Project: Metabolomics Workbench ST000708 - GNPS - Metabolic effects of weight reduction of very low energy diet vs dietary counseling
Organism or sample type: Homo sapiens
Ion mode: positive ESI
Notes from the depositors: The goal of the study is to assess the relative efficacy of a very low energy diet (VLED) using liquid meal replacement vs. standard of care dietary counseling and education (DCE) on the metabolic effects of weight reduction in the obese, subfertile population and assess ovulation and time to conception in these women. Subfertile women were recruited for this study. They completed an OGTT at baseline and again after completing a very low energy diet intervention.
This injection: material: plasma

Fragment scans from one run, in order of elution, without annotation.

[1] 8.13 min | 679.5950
59.0635 (22), 88.1134 (3), 89.1228 (1), 379.2861 (1), 381.3141 (1), 395.3651 (1), 490.3948 (1), 577.4979 (5), 579.5097 (1), 581.5238 (1), 581.5654 (3), 603.5939 (3), 661.6248 (2), 679.5963 (100)

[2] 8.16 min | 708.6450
88.1161 (46), 100.1157 (1), 495.2467 (5), 519.3431 (3), 593.5334 (9), 663.4387 (9), 708.6467 (100)

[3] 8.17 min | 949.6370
199.0777 (6), 219.1739 (38), 255.1401 (16), 311.2087 (6), 367.2612 (4), 658.3840 (6), 764.4431 (8), 820.4886 (29), 837.6960 (10), 876.5530 (35), 889.6210 (28), 889.6480 (8), 932.6309 (29), 949.6337 (100)

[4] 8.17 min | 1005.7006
219.1727 (21), 255.1303 (11), 255.1434 (6), 306.2748 (9), 311.1970 (25), 367.2693 (4), 764.4333 (8), 820.4960 (10), 838.6937 (14), 876.5185 (6), 876.5647 (13), 932.6068 (29), 975.0150 (7), 1005.6879 (100)

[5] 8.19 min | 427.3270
118.9210 (2), 139.1085 (4), 162.9464 (14), 184.0689 (1), 185.1153 (9), 222.0213 (7), 264.2666 (8), 295.2069 (3), 323.0326 (2), 344.9883 (3), 404.3238 (2), 418.3127 (5), 418.3307 (15), 427.3270 (100)

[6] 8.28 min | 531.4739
71.0872 (6), 88.1123 (1), 107.0461 (9), 107.0589 (4), 132.1368 (6), 140.1060 (3), 149.0591 (45), 167.0688 (21), 419.3444 (42), 475.4112 (62), 516.4443 (19), 531.4709 (100)

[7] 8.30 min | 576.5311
59.0690 (2), 102.1249 (6), 102.1330 (3), 133.0844 (4), 277.2164 (15), 429.2426 (3), 498.7899 (7), 559.3762 (33), 574.5455 (6), 574.7079 (6), 576.5328 (100)

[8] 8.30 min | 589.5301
59.0630 (20), 314.2370 (1), 445.2931 (1), 467.3493 (3), 571.4777 (1), 589.5260 (100)

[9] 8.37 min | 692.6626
59.0635 (5), 280.2657 (1), 291.2620 (1), 577.5164 (21), 616.5890 (3), 619.5358 (3), 657.5654 (6), 674.5703 (1), 674.6434 (4), 674.6644 (2), 675.4776 (3), 675.5847 (7), 690.4401 (3), 692.6626 (100)

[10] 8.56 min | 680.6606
263.2405 (6), 379.2825 (6), 381.2957 (9), 383.3123 (62), 407.3144 (96), 409.3404 (6), 439.2007 (10), 495.2628 (21), 547.4686 (4), 551.3251 (18), 575.5010 (100), 603.5357 (8), 607.3896 (33), 663.4531 (88)

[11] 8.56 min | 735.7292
88.1123 (21), 264.2623 (2), 612.5784 (2), 612.6123 (1), 612.6393 (1), 616.1588 (2), 630.6136 (22), 630.6581 (1), 648.6170 (4), 648.6346 (2), 718.5657 (2), 735.7254 (100)

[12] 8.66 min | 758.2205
147.0645 (2), 184.0719 (1), 207.0297 (2), 221.0834 (3), 266.9984 (1), 281.0500 (17), 295.1011 (1), 326.9649 (2), 341.0166 (7), 355.0676 (5), 415.0348 (5), 429.0854 (8), 503.1047 (12), 758.2173 (100)

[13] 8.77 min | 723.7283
59.0622 (6), 88.1122 (14), 607.4138 (10), 608.5690 (58), 618.6076 (8), 625.5132 (18), 636.5379 (6), 636.6269 (13), 663.4605 (9), 663.5177 (7), 670.6300 (6), 706.4891 (56), 706.5141 (22), 723.7258 (100)

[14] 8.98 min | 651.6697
252.2694 (2), 253.2724 (2), 264.2682 (23), 265.2707 (18), 282.2812 (3), 283.2823 (2), 615.6226 (9), 633.6346 (100)

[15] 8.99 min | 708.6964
59.0637 (10), 407.3110 (30), 409.3268 (63), 411.3458 (58), 435.3442 (53), 467.4063 (8), 491.4116 (13), 521.4549 (24), 549.4711 (9), 575.5028 (70), 603.5323 (60), 632.6313 (11), 673.6047 (22), 708.6940 (100)

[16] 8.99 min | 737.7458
88.1130 (22), 178.9975 (9), 179.9991 (5), 431.2794 (10), 432.2744 (5), 432.2901 (9), 579.5328 (12), 632.6186 (9), 677.5034 (5), 684.5551 (11), 702.5710 (55), 720.5419 (8), 720.5931 (12), 737.7491 (100)

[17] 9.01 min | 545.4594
149.1275 (1), 175.0713 (2), 177.0879 (2), 191.1068 (1), 205.1536 (2), 219.1015 (15), 233.1528 (4), 247.1657 (6), 275.1613 (16), 293.1757 (4), 510.3307 (1), 527.4427 (4), 543.7219 (1), 545.4540 (100)

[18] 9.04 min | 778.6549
193.0160 (4), 209.0098 (4), 221.0454 (20), 237.0413 (4), 461.2923 (6), 473.3298 (32), 489.3092 (3), 491.3444 (4), 713.5802 (5), 725.6033 (12), 743.6182 (100), 760.6492 (3), 761.6234 (11), 778.6523 (71)

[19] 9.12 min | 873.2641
59.0630 (6), 184.0669 (2), 274.9707 (4), 573.4538 (4), 575.5004 (2), 576.4980 (5), 579.5333 (2), 599.4908 (5), 601.5349 (4), 617.5148 (2), 786.5735 (2), 786.6210 (2), 856.7391 (3), 873.2618 (100)

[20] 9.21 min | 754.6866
88.1123 (28), 363.2976 (7), 392.2932 (4), 481.3587 (5), 523.4654 (7), 551.5036 (13), 591.5771 (4), 613.5558 (10), 681.6021 (7), 681.6273 (4), 719.5751 (11), 719.6100 (10), 737.4897 (6), 754.6808 (100)

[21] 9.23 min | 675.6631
360.3507 (35), 638.5845 (1), 640.6250 (100), 658.6359 (3), 675.6623 (11)

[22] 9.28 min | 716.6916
59.0630 (20), 601.5133 (1), 609.2585 (1), 714.4005 (1), 716.6882 (100)

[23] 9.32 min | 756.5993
100.1108 (1), 337.2415 (18), 360.3510 (1), 397.2931 (2), 416.3111 (1), 636.5386 (1), 696.5840 (32), 756.6003 (100)

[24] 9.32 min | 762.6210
463.3775 (19), 465.3934 (42), 489.3932 (5), 491.4112 (17), 517.4306 (9), 519.4401 (13), 545.4570 (20), 547.4722 (8), 573.4857 (15), 575.5009 (10), 601.5193 (20), 680.6190 (100), 702.6057 (5), 745.6412 (8)

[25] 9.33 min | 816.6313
337.2415 (10), 337.2675 (1), 551.4906 (2), 680.6188 (1), 696.5831 (22), 756.5231 (1), 756.6042 (100), 757.5997 (2), 799.4809 (1), 799.5108 (2), 816.6277 (6)

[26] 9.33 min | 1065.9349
149.0197 (12), 261.1490 (11), 279.1499 (3), 391.2876 (100), 391.3252 (11), 408.3068 (7), 408.3311 (2), 640.5983 (4), 640.6265 (85), 675.6358 (5), 675.6656 (26), 675.6899 (5), 680.6077 (10), 1065.9342 (44)

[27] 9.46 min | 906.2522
147.0656 (1), 221.0830 (3), 267.0007 (1), 281.0518 (3), 295.0994 (1), 341.0169 (5), 355.0678 (11), 400.9899 (1), 415.0490 (1), 429.0890 (14), 503.1008 (1), 889.2354 (1), 903.3598 (1), 906.2565 (100)

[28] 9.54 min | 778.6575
193.0160 (3), 209.0090 (2), 221.0465 (19), 237.0420 (3), 461.2899 (7), 473.3281 (28), 489.3128 (2), 491.3518 (2), 713.5661 (4), 725.6110 (11), 743.6174 (94), 760.6497 (4), 761.6241 (8), 778.6579 (100)

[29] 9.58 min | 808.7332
88.1132 (12), 521.4403 (3), 523.4633 (7), 523.4894 (2), 551.4988 (10), 577.5203 (37), 605.5561 (4), 721.4578 (4), 757.5772 (5), 773.6161 (7), 773.6466 (3), 790.7465 (3), 791.6557 (3), 808.7244 (100)

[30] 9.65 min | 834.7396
88.1133 (3), 100.1125 (3), 241.0846 (3), 297.1476 (4), 353.2054 (4), 511.3717 (3), 523.4711 (11), 567.4373 (3), 575.4996 (4), 577.5247 (4), 603.5371 (4), 623.4988 (15), 817.6775 (3), 834.7352 (100)

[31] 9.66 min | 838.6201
521.2599 (4), 547.4676 (3), 551.5023 (3), 577.5208 (4), 623.5032 (3), 653.5429 (5), 761.5026 (38), 773.5391 (29), 791.5473 (23), 803.5847 (2), 803.6111 (2), 821.5757 (6), 821.7196 (4), 838.6262 (100)

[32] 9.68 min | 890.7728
545.4575 (9), 573.4811 (5), 575.5007 (14), 577.5178 (11), 589.4780 (3), 591.4954 (20), 593.5098 (4), 599.5022 (3), 601.5157 (3), 603.5305 (6), 617.5090 (23), 855.7457 (5), 873.7538 (20), 890.7704 (100)

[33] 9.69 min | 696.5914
199.0729 (14), 241.0863 (23), 255.1303 (3), 255.1424 (5), 297.1465 (33), 353.2083 (36), 511.3810 (17), 567.4393 (39), 579.5257 (7), 581.5413 (66), 623.5042 (100), 679.5573 (20), 679.5826 (8), 696.5930 (50)

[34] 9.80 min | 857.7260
59.0626 (5), 597.4819 (1), 601.5122 (3), 762.4971 (15), 772.6393 (17), 772.6824 (2), 774.5253 (6), 774.5801 (5), 792.5391 (8), 797.4636 (2), 821.6599 (3), 822.6030 (2), 840.7205 (2), 857.7310 (100)

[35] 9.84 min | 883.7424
59.0614 (4), 535.8035 (1), 564.5099 (1), 798.6143 (1), 798.6380 (3), 798.6607 (12), 798.6916 (1), 823.5578 (1), 823.6388 (3), 847.6813 (4), 866.7215 (1), 883.7397 (100)

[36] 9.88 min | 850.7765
102.1281 (20), 295.0644 (8), 521.4426 (3), 537.4815 (4), 547.3424 (15), 577.4868 (4), 577.5359 (3), 785.6160 (8), 799.6306 (29), 815.6622 (39), 817.6603 (4), 833.6332 (4), 833.6682 (3), 850.7744 (100)

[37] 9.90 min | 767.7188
466.3961 (12), 467.4071 (21), 468.4118 (39), 493.4206 (52), 494.4240 (100), 496.4436 (24), 521.4531 (27), 522.4556 (38), 523.4703 (25), 524.4713 (56), 550.4877 (38), 551.4990 (15), 552.5045 (52), 578.5233 (40)

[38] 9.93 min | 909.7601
59.0625 (2), 797.6973 (1), 823.6730 (1), 824.6788 (100), 825.6713 (1), 865.6704 (1), 909.7574 (54)

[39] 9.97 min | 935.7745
59.0628 (1), 849.7090 (4), 850.6955 (100), 850.7700 (1), 853.6861 (1), 858.7146 (4), 864.6036 (1), 875.6006 (4), 875.6595 (1), 875.6992 (1), 918.7763 (2), 935.7695 (35)

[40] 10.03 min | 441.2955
88.1153 (3), 95.0873 (4), 149.1311 (6), 159.0712 (3), 191.1776 (4), 195.1048 (6), 197.0807 (53), 235.1200 (10), 243.2097 (5), 251.1227 (3), 263.1256 (5), 359.2358 (4), 380.9616 (16), 441.2975 (100)

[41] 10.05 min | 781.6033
197.0788 (11), 482.4411 (3), 507.4356 (5), 508.4318 (6), 510.4498 (4), 522.4570 (4), 523.4538 (3), 524.4756 (21), 551.5026 (3), 552.4952 (4), 552.5229 (4), 566.5192 (3), 711.5293 (5), 781.6063 (100)

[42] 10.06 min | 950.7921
88.1129 (18), 602.5005 (1), 774.6868 (1), 926.7017 (1), 933.7577 (2), 947.7486 (1), 950.7966 (100)

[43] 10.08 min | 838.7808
88.1124 (29), 551.5032 (6), 579.5367 (3), 761.4677 (1), 761.4951 (2), 836.0189 (1), 838.7783 (100)

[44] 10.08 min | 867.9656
88.1120 (26), 89.1164 (22), 523.4586 (12), 563.7938 (39), 563.8123 (12), 564.8014 (100), 565.7997 (4), 575.5168 (4), 594.5346 (4), 597.4772 (13), 611.8804 (9), 611.8977 (13), 612.8950 (34), 850.7448 (25)

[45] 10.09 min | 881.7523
149.1321 (4), 197.0800 (41), 198.0853 (7), 237.1144 (5), 263.1268 (4), 467.3249 (3), 598.4799 (4), 672.5430 (3), 782.6134 (4), 799.6750 (100), 846.6702 (4), 846.7009 (4), 864.6974 (48), 875.7065 (11)

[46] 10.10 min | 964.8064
88.1129 (32), 102.1265 (15), 291.2275 (14), 347.2628 (6), 655.4685 (6), 656.5041 (9), 800.6741 (100), 904.6329 (13), 904.6763 (10), 947.6299 (18), 947.6495 (8), 947.7384 (9), 947.7822 (9), 964.7921 (84)

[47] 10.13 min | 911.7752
59.0624 (3), 291.2289 (1), 565.5246 (2), 818.5313 (2), 826.6400 (1), 826.6956 (79), 826.7653 (2), 829.6621 (3), 832.5259 (4), 851.6219 (3), 864.5773 (2), 867.7280 (3), 894.6992 (2), 911.7700 (100)

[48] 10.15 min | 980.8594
100.1099 (3), 102.1294 (10), 281.0454 (2), 291.2417 (3), 341.0021 (2), 347.2577 (3), 355.0573 (2), 655.4975 (4), 826.6943 (3), 945.7887 (2), 963.6969 (6), 963.7211 (22), 963.7549 (11), 980.8554 (100)

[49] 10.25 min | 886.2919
564.5054 (1), 565.5085 (1), 579.9754 (1), 580.8223 (4), 581.8345 (48), 582.8322 (5), 612.8876 (2), 613.8484 (1), 613.8905 (22), 614.8888 (2), 614.9072 (1), 869.7273 (1), 877.7216 (12), 886.2899 (100)

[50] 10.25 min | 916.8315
88.1127 (15), 100.1131 (1), 603.5405 (1), 605.5454 (9), 615.5350 (1), 899.7537 (2), 899.7844 (1), 916.8246 (100)

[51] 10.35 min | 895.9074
88.1131 (100), 89.1163 (33), 116.1433 (15), 551.5140 (6), 578.5036 (7), 592.8304 (17), 593.8446 (11), 594.8375 (16), 595.8470 (11), 607.8524 (9), 827.7003 (23), 829.6948 (5), 829.7300 (12), 830.6735 (13)

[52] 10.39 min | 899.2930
287.2356 (10), 313.2699 (10), 339.2867 (9), 551.5001 (11), 552.5038 (11), 577.5159 (98), 578.5201 (100), 599.4983 (26), 600.5037 (28), 602.5195 (8), 625.5146 (39), 626.5198 (49), 881.7552 (13), 882.7577 (45)

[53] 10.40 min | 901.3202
577.5153 (15), 578.5210 (45), 579.5205 (48), 580.5219 (16), 596.8581 (14), 601.5146 (82), 602.5175 (100), 603.5288 (38), 604.5283 (53), 627.5287 (15), 628.5241 (15), 884.7553 (15), 884.7992 (22), 901.3115 (24)

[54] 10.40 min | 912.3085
589.5195 (7), 599.4990 (29), 601.5103 (8), 607.8508 (20), 608.8530 (19), 609.8638 (17), 610.8727 (13), 611.8731 (12), 612.8815 (9), 613.5170 (26), 615.5290 (51), 617.5500 (9), 895.7695 (33), 912.3086 (100)

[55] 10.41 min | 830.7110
481.4666 (10), 535.5008 (10), 545.4666 (7), 557.4878 (5), 559.5108 (14), 563.5330 (21), 572.4781 (25), 573.4812 (18), 573.5074 (11), 585.5105 (18), 587.5598 (5), 613.5801 (17), 813.7068 (4), 830.7230 (100)

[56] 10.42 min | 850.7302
548.4731 (7), 549.4817 (16), 550.4893 (28), 551.4957 (43), 552.5047 (50), 553.5079 (52), 575.5012 (28), 576.5049 (86), 577.5078 (100), 578.5202 (13), 579.5241 (15), 604.5345 (12), 605.5394 (15), 833.7491 (5)

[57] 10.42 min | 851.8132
549.4781 (11), 550.4875 (20), 551.4961 (34), 552.5012 (48), 553.5084 (48), 554.5123 (40), 575.5037 (11), 576.5047 (53), 577.5079 (100), 578.5128 (89), 579.5236 (12), 580.5278 (11), 605.5373 (12), 606.5439 (12)

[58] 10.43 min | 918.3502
611.8794 (1), 611.9313 (3), 612.8826 (28), 613.8883 (100), 614.8965 (29), 615.5167 (3), 615.8905 (5), 915.4176 (3), 918.3469 (72)

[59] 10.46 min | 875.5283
263.2357 (6), 573.4840 (4), 574.4883 (8), 575.5004 (76), 576.5033 (96), 577.5153 (70), 578.5181 (90), 601.5156 (72), 602.5190 (100), 603.5324 (7), 604.5342 (14), 840.7491 (8), 858.7590 (40), 872.9892 (7)

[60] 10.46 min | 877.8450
575.4987 (15), 576.5040 (51), 577.5080 (91), 578.5135 (100), 579.5224 (77), 580.5259 (60), 601.5112 (9), 602.5206 (43), 603.5227 (85), 604.5260 (76), 605.5366 (7), 606.5397 (5), 842.7531 (5), 860.7642 (29)
